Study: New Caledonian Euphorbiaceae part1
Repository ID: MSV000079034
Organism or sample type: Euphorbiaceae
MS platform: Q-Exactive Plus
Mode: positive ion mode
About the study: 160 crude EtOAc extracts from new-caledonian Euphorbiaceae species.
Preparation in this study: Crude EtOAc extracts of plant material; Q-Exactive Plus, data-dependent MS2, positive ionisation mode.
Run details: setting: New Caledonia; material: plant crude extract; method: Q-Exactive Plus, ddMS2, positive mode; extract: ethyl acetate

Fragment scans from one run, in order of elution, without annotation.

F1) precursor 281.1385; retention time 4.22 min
'69.070','3' '71.086','3' '71.877','3' '81.070','4' '137.060','14'
'151.075','3' '153.925','3' '163.076','17' '165.055','13' '175.075','20'
'177.055','3' '177.090','3' '179.033','5' '179.071','5' '193.051','3'
'217.123','22' '235.133','62' '236.136','7' '239.195','3' '263.128','100'
'264.133','7'

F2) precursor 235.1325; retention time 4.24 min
'55.055','2' '93.070','2' '107.086','2' '121.101','2' '137.060','11'
'148.052','3' '151.075','5' '161.060','3' '162.067','2' '163.075','19'
'174.067','2' '175.075','24' '176.079','3' '177.091','5' '178.062','4'
'179.070','17' '179.105','2' '180.073','2' '189.091','2' '217.122','18'
'218.126','3' '235.133','100'

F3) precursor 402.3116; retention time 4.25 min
'55.055','2' '67.055','5' '69.071','33' '79.055','8' '81.070','66'
'86.072','5' '91.055','3' '93.070','41' '94.074','2' '95.086','23'
'97.065','5' '107.086','37' '108.089','2' '109.102','7' '114.066','100'
'115.070','3' '126.066','10' '135.117','10' '137.133','4' '180.113','3'
'248.176','4' '250.192','4'

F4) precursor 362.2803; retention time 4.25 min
'60.056','22' '69.071','5' '72.056','8' '81.070','13' '93.070','30'
'98.097','36' '107.086','16' '109.101','4' '112.087','8' '119.086','7'
'123.092','5' '133.101','4' '135.117','14' '140.118','100' '141.121','5'
'151.112','7' '192.149','5' '194.166','5' '220.181','5' '226.155','5'
'330.254','6' '362.280','6'

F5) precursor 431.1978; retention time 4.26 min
'119.060','2' '195.092','10' '220.087','100' '221.090','10' '237.113','22'
'238.116','2' '313.144','48' '314.148','8' '431.198','81'

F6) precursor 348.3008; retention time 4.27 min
'60.056','100' '67.055','2' '69.070','23' '72.056','11' '79.055','4'
'81.070','48' '82.074','2' '84.056','1' '93.070','18' '95.086','11'
'107.086','10' '109.101','2' '135.117','11' '137.132','2' '194.165','27'
'195.168','3' '196.181','11' '197.184','1' '212.175','8' '330.290','9'
'348.301','13'

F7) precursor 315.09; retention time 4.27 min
'272.067','1' '300.063','36' '301.066','4' '315.086','100'

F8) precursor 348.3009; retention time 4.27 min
'60.056','100' '61.053','2' '69.070','21' '72.056','9' '79.055','3'
'81.070','38' '82.074','4' '93.070','15' '95.086','12' '107.086','8'
'109.101','2' '135.117','8' '137.133','3' '194.165','17' '195.169','4'
'196.181','11' '197.184','3' '212.176','10' '213.179','2' '330.290','4'
'331.293','2' '348.301','10'

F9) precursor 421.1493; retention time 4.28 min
'81.070','2' '237.075','3' '259.097','7' '287.091','3' '291.123','17'
'301.107','19' '302.110','4' '311.091','4' '328.093','2' '329.102','16'
'333.133','4' '335.091','3' '339.085','5' '341.065','6' '343.117','14'
'353.102','41' '354.106','7' '356.090','4' '357.133','8' '361.127','3'
'371.112','100' '372.116','18'

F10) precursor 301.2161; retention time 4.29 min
'69.070','16' '81.070','10' '83.086','9' '95.086','11' '107.086','13'
'109.101','10' '119.086','14' '145.101','10' '173.132','9' '191.143','15'
'205.122','16' '213.127','12' '217.122','9' '225.164','11' '227.143','12'
'231.138','15' '243.174','20' '245.154','9' '255.211','13' '265.195','11'
'283.206','33' '301.216','100'

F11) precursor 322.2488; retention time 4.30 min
'60.056','100' '67.055','5' '69.070','8' '72.056','5' '79.055','5'
'81.070','18' '83.086','6' '91.055','6' '93.070','91' '94.074','5'
'95.086','15' '97.065','5' '107.086','42' '109.065','6' '109.101','9'
'111.081','18' '135.117','11' '170.129','83' '194.166','3' '212.175','7'
'304.238','4' '322.249','32'

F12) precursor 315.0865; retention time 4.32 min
'81.070','1' '95.086','1' '119.085','1' '121.101','1' '269.190','1'
'272.067','1' '300.063','38' '301.066','4' '315.087','100'
